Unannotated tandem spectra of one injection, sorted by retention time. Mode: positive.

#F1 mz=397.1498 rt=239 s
S >20%: m/z 109.0649,173.0961,185.0962,187.1117,199.1117,201.0907,213.0915,215.1070,227.1075,229.1225,231.1014,241.1225,243.1382,245.1171,255.1021,259.1328,269.1175,273.1127,287.1283,291.1239,297.1126,315.1231,333.1344,343.1183,351.1476,361.1306,379.1409,397.1540

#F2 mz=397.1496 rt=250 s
S >20%: m/z 109.0649,145.1013,157.1013,163.0754,173.0960,185.0962,191.0830,199.1119,215.1072,227.1070,229.1226,231.1022,241.1224,245.1166,269.1184,271.1340,273.1134,287.1295,297.1134,315.1240,315.1602,319.1195,333.1352,343.1190,351.1478,361.1306,361.1668,379.1403

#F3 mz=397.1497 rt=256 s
S >20%: m/z 109.0648,157.1013,159.0806,173.0961,199.1118,203.1067,213.0916,215.1067,227.1071,229.1223,231.1017,241.1224,243.1382,269.1173,271.1333,273.1127,287.1284,297.1126,305.1389,315.1232,315.1595,319.1187,333.1338,343.1180,351.1458,361.1290,361.1660,379.1395

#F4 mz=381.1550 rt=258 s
S >20%: m/z 109.0650,157.1013,159.0805,173.0961,185.0963,187.1116,189.0912,201.0910,211.1117,215.1066,229.1224,243.1020,243.1378,253.1225,257.1169,271.0973,271.1333,275.1286,289.1443,299.1282,303.1241,317.1031,317.1393,327.1232,335.1517,345.1347,363.1081,363.1483

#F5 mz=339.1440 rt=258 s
S >20%: m/z 119.0856,145.1014,157.1012,159.0807,159.1171,161.0964,171.1170,173.0962,177.0910,187.1120,189.0909,201.0912,215.1069,229.1224,231.1379,233.1168,247.0948,247.1326,257.1177,261.1136,275.0921,275.1287,285.1128,293.1400,303.1238,303.1601,321.1371,339.1481

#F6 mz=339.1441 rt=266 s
S >20%: m/z 105.0700,109.0649,119.0856,145.1013,157.1014,159.1169,171.1166,173.0962,177.0909,187.1118,201.0909,201.1275,215.1069,219.1009,229.1221,233.1156,247.1331,257.0908,257.1179,261.1107,275.0981,275.1287,293.1400,303.1240,303.1600,321.1041,321.1371,339.1484

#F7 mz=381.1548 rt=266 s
S >20%: m/z 109.0648,145.1014,157.1013,171.1168,187.1118,199.1118,211.1121,215.1068,229.1222,243.1018,243.1383,253.1234,257.1176,271.0976,271.1331,275.1283,285.1127,289.1439,299.1280,303.1238,317.1031,317.1392,327.1232,335.1509,345.1340,345.1711,363.1476,381.1595

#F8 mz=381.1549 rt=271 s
S >20%: m/z 109.0649,157.1012,173.0961,183.1167,187.1120,189.0913,199.1118,201.0912,211.1121,215.1071,227.1069,229.1223,243.1016,243.1384,253.1223,257.1177,271.1332,275.1283,289.1441,299.1282,303.1248,317.1034,317.1393,327.1232,335.1502,345.1349,363.1469,381.1582

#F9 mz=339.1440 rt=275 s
S >20%: m/z 109.0648,119.0856,135.0806,145.1014,157.1013,159.1170,161.0964,173.0961,187.1119,191.1067,201.0913,201.1272,203.1064,205.1222,215.1070,219.1010,229.1222,231.1380,233.1169,247.1323,257.1176,261.1132,275.1283,293.1398,303.1233,303.1596,321.1354,339.1463

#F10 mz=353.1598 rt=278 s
S >20%: m/z 119.0856,145.1012,157.1013,171.1168,173.0963,187.1117,201.0912,201.1274,203.1066,215.1067,217.1224,229.1224,243.1019,243.1385,261.1125,271.0974,271.1332,275.1286,289.1078,289.1437,299.1280,307.1184,307.1551,317.1026,317.1388,335.1129,335.1516,353.1622

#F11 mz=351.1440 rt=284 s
S >20%: m/z 119.0857,145.1012,157.1016,159.1171,171.1169,173.0964,189.0909,199.1120,203.1068,213.1273,217.1224,227.1071,231.1014,241.1223,243.1383,245.1164,259.1338,269.1177,269.1538,273.1136,287.1288,287.1646,305.1401,315.1235,315.1603,333.1357,333.1725,351.1463

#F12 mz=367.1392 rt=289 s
S >20%: m/z 145.1013,157.1014,159.1170,161.0962,173.0962,187.1117,199.1122,215.1071,229.1223,243.1018,243.1386,257.1176,257.1537,259.1328,261.1126,275.1283,285.1127,285.1487,289.1082,303.1231,303.1595,313.1436,321.1341,331.1176,331.1550,349.1285,349.1671,367.1432

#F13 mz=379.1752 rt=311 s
S >20%: m/z 145.1013,157.1014,171.1168,173.0962,199.1118,213.1271,227.1069,227.1425,241.1226,243.1381,255.1382,269.1176,269.1539,273.1487,287.1286,287.1646,297.1127,297.1487,301.1444,315.1229,315.1597,333.1339,333.1712,343.1175,343.1548,361.1284,361.1667,379.1780

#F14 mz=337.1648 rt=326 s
S >20%: m/z 119.0856,145.1013,157.1013,159.1170,161.0964,171.1169,173.0961,185.1327,187.1127,199.1121,203.1065,213.1274,217.1221,227.1432,231.1019,231.1380,245.1186,245.1549,255.1393,259.1345,273.1143,273.1500,291.1246,291.1609,301.1450,319.1185,319.1564,337.1675

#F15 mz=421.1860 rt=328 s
S >20%: m/z 83.0494,95.0492,107.0857,109.0650,119.0856,123.0807,135.0806,145.1013,157.1014,171.1169,173.0962,199.1120,269.1519,283.1332,297.1487,311.1284,311.1646,315.1600,329.1389,329.1755,339.1601,357.1332,357.1703,367.1550,375.1854,385.1649,403.1379,403.1815

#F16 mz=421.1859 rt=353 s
S >20%: m/z 81.0701,83.0493,95.0492,95.0856,105.0701,107.0857,109.0648,119.0856,121.1013,145.1012,147.0807,157.1012,159.1170,161.0963,173.0960,211.1122,269.1545,283.1342,297.1497,311.1652,315.1602,329.1763,339.1601,357.1712,375.1839,385.1647,403.1778,421.1887

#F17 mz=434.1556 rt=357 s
S >20%: m/z 138.1278,434.1552
M 5-20%: m/z 306.2430

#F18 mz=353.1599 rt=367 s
S >20%: m/z 107.0856,109.0649,119.0857,133.1012,145.1013,157.1013,159.1170,161.0965,171.1170,173.0962,175.1116,187.1120,201.1277,215.1431,229.1224,243.1383,257.1523,261.1485,271.1315,271.1675,275.1263,289.1418,307.1523,317.1362,317.1730,335.1465,335.1839,353.1556

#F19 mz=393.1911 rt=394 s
S >20%: m/z 95.0857,107.0856,109.0650,119.0857,121.0648,121.1013,131.0856,133.1013,135.0807,145.1014,157.1013,159.1170,171.1171,199.1119,255.1388,269.1520,283.1680,301.1420,311.1625,315.1576,329.1368,329.1729,347.1469,347.1842,357.1677,375.1406,375.1787,393.1878

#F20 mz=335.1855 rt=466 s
S >20%: m/z 81.0701,95.0856,107.0857,109.0650,109.1014,119.0857,121.1013,123.0805,133.1013,135.0804,143.1180,145.1014,147.1169,157.1014,159.1171,171.1169,173.1327,187.1120,243.1389,243.1750,257.1539,271.1697,289.1801,299.1646,299.2012,317.1754,317.2120,335.1849

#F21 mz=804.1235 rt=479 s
S >20%: m/z 184.0735
M 5-20%: m/z 86.0966,104.1071,124.9999

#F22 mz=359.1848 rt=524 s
S >20%: m/z 359.1834
M 5-20%: m/z 81.0700,93.0699,95.0492,95.0855,105.0698,107.0856,109.1012,119.0858,121.1012,133.1014,135.0805,140.1434,145.1013,149.0960,157.1014,159.1168,161.0960,171.1168,295.1700,313.1798,313.2168,323.1637,323.2010,341.1738,341.2118
W <5%: m/z 183.1171,281.1541

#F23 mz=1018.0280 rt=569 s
S >20%: m/z 184.0736
M 5-20%: m/z 86.0966,104.1071,124.9999

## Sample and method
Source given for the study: environmental samples
MS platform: Q Exactive
Study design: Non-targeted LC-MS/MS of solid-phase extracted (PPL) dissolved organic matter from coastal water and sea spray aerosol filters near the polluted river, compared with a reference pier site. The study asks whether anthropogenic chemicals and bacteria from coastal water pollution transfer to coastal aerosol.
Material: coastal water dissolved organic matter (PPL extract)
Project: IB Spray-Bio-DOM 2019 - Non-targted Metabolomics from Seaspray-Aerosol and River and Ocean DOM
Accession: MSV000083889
